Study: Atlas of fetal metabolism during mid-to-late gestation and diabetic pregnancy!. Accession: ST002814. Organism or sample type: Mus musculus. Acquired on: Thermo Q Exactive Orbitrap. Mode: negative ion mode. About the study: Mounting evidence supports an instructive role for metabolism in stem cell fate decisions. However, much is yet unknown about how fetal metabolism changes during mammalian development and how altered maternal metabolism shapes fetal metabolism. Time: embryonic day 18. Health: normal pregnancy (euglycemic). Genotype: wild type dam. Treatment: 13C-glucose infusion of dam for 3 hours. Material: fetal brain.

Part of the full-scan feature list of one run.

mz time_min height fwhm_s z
125.0160 7.38 8.2e4 21 -
681.1334 7.38 7.9e4 18 -
346.1243 7.38 7.2e4 21 -
109.0389 7.38 7.0e4 21 -
373.0852 7.38 6.8e4 30 -
299.9838 7.38 6.6e4 21 -
180.0646 7.38 6.0e4 25 -
175.0040 7.44 1.8e5 28 -
88.0414 7.44 1.8e5 12 -
152.0421 7.44 1.7e5 27 -
130.0435 7.44 1.6e5 27 -
304.0767 7.44 1.3e5 15 -
121.0388 7.44 1.3e5 33 -
292.0567 7.44 1.1e5 21 -
73.5675 7.44 1.1e5 16 -
341.1477 7.44 9.1e4 30 -
808.1652 7.44 8.9e4 12 -
228.0792 7.44 8.7e4 21 -
322.0870 7.44 8.2e4 12 -
101.0700 7.44 6.3e4 19 -
492.1208 7.44 6.1e4 12 -
187.1065 7.44 5.2e4 12 -
87.7639 7.44 4.2e4 12 -
175.0864 7.49 1.7e5 15 -
337.0870 7.49 1.4e5 33 -
838.1278 7.49 1.0e5 12 -
302.0977 7.49 9.4e4 39 -
278.0319 7.49 6.7e4 33 -
145.0349 7.49 6.4e4 16 -
298.1112 7.49 6.3e4 12 -
413.1535 7.49 6.1e4 36 -
130.0126 7.49 5.6e4 15 -
167.0415 7.54 1.8e5 25 -
145.0488 7.54 1.7e5 12 -
188.1018 7.54 1.7e5 21 -
174.9612 7.54 1.6e5 21 -
365.1329 7.54 1.4e5 21 -
145.0728 7.54 1.1e5 15 -
145.0689 7.54 1.1e5 19 -
253.0004 7.54 1.0e5 36 -
